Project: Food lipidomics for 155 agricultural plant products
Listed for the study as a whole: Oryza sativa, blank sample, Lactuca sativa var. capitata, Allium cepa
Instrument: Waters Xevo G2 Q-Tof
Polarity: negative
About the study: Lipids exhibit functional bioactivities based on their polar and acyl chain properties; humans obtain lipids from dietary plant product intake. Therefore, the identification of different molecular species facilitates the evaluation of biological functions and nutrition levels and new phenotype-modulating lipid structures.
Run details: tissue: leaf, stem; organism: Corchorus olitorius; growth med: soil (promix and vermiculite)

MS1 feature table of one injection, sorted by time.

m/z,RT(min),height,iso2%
137.010,5.14,1.8e2,-
693.452,5.15,6.8e2,-
959.495,5.15,4.3e2,-
973.517,5.15,3.5e2,-
626.550,5.15,3.4e2,-
1013.565,5.15,3.0e2,-
848.593,5.15,2.9e2,-
1083.527,5.15,2.6e2,-
195.810,5.15,2.5e2,-
1021.479,5.15,1.9e2,-
996.549,5.15,4.5e2,-
888.595,5.15,3.8e2,-
804.566,5.15,3.8e2,-
596.456,5.15,3.4e2,-
1594.263,5.17,3.7e2,-
134.036,5.17,3.4e2,-
1008.535,5.17,3.1e2,-
805.636,5.18,7.3e2,-
815.563,5.18,3.5e2,-
1578.242,5.18,2.6e2,-
884.542,5.19,4.9e2,-
986.528,5.19,4.1e2,-
695.464,5.19,3.2e2,-
870.628,5.19,6.0e2,-
1012.560,5.19,4.4e2,-
1011.569,5.19,3.5e2,-
322.718,5.19,3.4e2,-
134.893,5.21,3.5e2,-
1001.556,5.23,4.6e2,-
1043.576,5.23,3.8e2,-
980.537,5.23,3.7e2,-
985.556,5.26,6.1e2,-
935.521,5.26,5.3e2,-
1031.565,5.26,4.1e2,-
199.809,5.26,3.3e2,-
1057.558,5.26,2.7e2,-
1075.603,5.26,2.3e2,-
1079.411,5.27,7.6e2,-
1010.549,5.27,3.1e2,-
1069.387,5.27,2.8e2,-
1074.383,5.27,2.0e2,-
672.469,5.27,1.9e2,-
1024.518,5.30,6.2e2,-
1006.556,5.30,5.5e2,-
1085.425,5.30,4.2e2,-
958.540,5.30,4.0e2,-
322.721,5.30,3.9e2,-
1029.573,5.30,3.2e2,-
994.536,5.30,2.3e2,-
1003.646,5.32,7.3e2,-
1055.534,5.32,7.3e2,-
1020.533,5.32,6.6e2,-
1050.532,5.32,4.1e2,-
320.709,5.32,2.8e2,-
968.522,5.32,2.6e2,-
1074.602,5.32,2.4e2,-
1007.529,5.35,6.8e2,-
1021.556,5.35,5.8e2,-
1002.556,5.35,5.8e2,-
881.661,5.35,4.5e2,-
992.553,5.35,4.2e2,-
967.548,5.35,3.7e2,-
784.585,5.35,3.4e2,-
1001.571,5.36,6.9e2,-
1014.559,5.36,5.8e2,-
995.577,5.36,4.4e2,-
907.693,5.36,3.8e2,-
1060.595,5.36,2.7e2,-
969.544,5.38,5.2e2,-
782.618,5.38,2.0e2,-
814.578,5.40,6.9e2,-
197.807,5.40,6.4e2,-
547.469,5.40,6.2e2,-
195.810,5.40,4.4e2,-
904.572,5.41,4.1e2,-
885.635,5.41,3.3e2,-
807.652,5.41,3.0e2,-
106.038,5.41,2.1e2,-
137.009,5.41,2.1e2,-
137.034,5.41,1.8e2,-
774.635,5.42,7.2e2,-
495.482,5.42,6.0e2,-
902.616,5.42,3.9e2,-
299.199,5.42,3.6e2,-
832.607,5.42,2.7e2,-
802.622,5.42,7.5e2,-
695.463,5.42,5.9e2,-
690.577,5.42,5.7e2,-
701.614,5.42,3.9e2,-
654.604,5.42,2.9e2,-
828.578,5.42,2.7e2,-
855.603,5.42,2.1e2,-
123.057,5.42,1.9e2,-
930.686,5.42,1.9e2,-
673.479,5.42,1.8e2,-
109.041,5.43,7.0e2,-
858.624,5.43,4.9e2,-
690.585,5.43,4.8e2,-
826.688,5.43,2.7e2,-
199.804,5.43,2.3e2,-
831.590,5.43,2.0e2,-
745.627,5.43,3.5e2,-
857.611,5.43,3.0e2,-
150.067,5.43,2.7e2,-
322.716,5.43,2.4e2,-
148.056,5.43,2.0e2,-
890.700,5.44,6.8e2,-
827.597,5.44,6.3e2,-
536.470,5.44,3.2e2,-
941.710,5.44,2.6e2,-
797.584,5.44,7.1e2,-
844.604,5.44,5.6e2,-
704.588,5.44,5.3e2,-
144.880,5.44,3.7e2,-
951.508,5.44,3.5e2,-
859.613,5.44,2.3e2,-
142.881,5.44,2.0e2,-
1053.516,5.44,2.0e2,-
880.661,5.45,5.9e2,-
144.884,5.45,5.5e2,-
890.685,5.45,5.4e2,-
938.660,5.45,5.4e2,-
121.039,5.45,4.6e2,-
976.740,5.45,3.4e2,-
923.629,5.45,5.5e2,-
134.895,5.45,3.4e2,-
691.437,5.45,3.1e2,-
984.651,5.45,6.0e2,-
666.607,5.45,5.6e2,-
908.684,5.45,4.1e2,-
705.574,5.45,2.5e2,-
912.683,5.45,2.2e2,-
781.622,5.45,2.2e2,-
985.653,5.46,6.5e2,-
909.681,5.46,4.4e2,-
674.571,5.46,3.6e2,-
760.618,5.46,3.3e2,-
924.655,5.46,3.0e2,-
912.663,5.46,2.9e2,-
946.623,5.46,2.2e2,-
830.604,5.46,4.6e2,-
783.620,5.46,2.0e2,-
827.589,5.47,7.3e2,-
858.613,5.47,4.4e2,-
927.497,5.47,3.8e2,-
891.699,5.47,3.4e2,-
322.710,5.47,3.3e2,-
943.626,5.47,2.8e2,-
804.565,5.47,5.7e2,-
916.561,5.47,2.9e2,-
800.550,5.47,2.9e2,-
320.715,5.47,2.6e2,-
1004.526,5.47,2.6e2,-
1011.565,5.47,1.9e2,-
858.622,5.48,5.0e2,-
825.670,5.48,4.5e2,-
814.558,5.48,4.0e2,-
693.447,5.48,3.6e2,-
670.460,5.48,3.1e2,-
885.636,5.48,2.6e2,-
786.631,5.50,4.2e2,-
625.482,5.50,1.9e2,-
954.663,5.51,7.2e2,-
997.579,5.51,5.0e2,-
954.511,5.51,3.6e2,-
886.605,5.51,5.3e2,-
857.603,5.51,5.2e2,-
784.601,5.51,2.8e2,-
971.701,5.51,2.1e2,-
517.499,5.52,3.9e2,-
134.039,5.52,3.7e2,-
783.595,5.52,2.6e2,-
673.477,5.52,2.5e2,-
941.718,5.52,1.9e2,-
1018.685,5.53,5.3e2,-
101.932,5.53,2.6e2,-
998.579,5.54,4.8e2,-
144.880,5.55,4.4e2,-
1012.578,5.56,7.2e2,-
320.720,5.56,2.6e2,-
985.547,5.58,5.1e2,-
1013.564,5.58,3.6e2,-
1031.568,5.58,3.5e2,-
1062.582,5.58,1.9e2,-
981.532,5.60,7.4e2,-
1003.561,5.60,6.6e2,-
195.812,5.60,6.6e2,-
986.546,5.60,5.1e2,-
199.805,5.60,4.7e2,-
1049.544,5.60,4.6e2,-
219.846,5.60,4.0e2,-
1008.559,5.60,4.0e2,-
1071.372,5.60,3.6e2,-
1016.572,5.60,3.6e2,-
991.502,5.60,3.4e2,-
1075.587,5.60,3.2e2,-
1032.557,5.60,2.4e2,-
1019.545,5.60,2.1e2,-
255.824,5.60,2.0e2,-
961.547,5.62,6.6e2,-
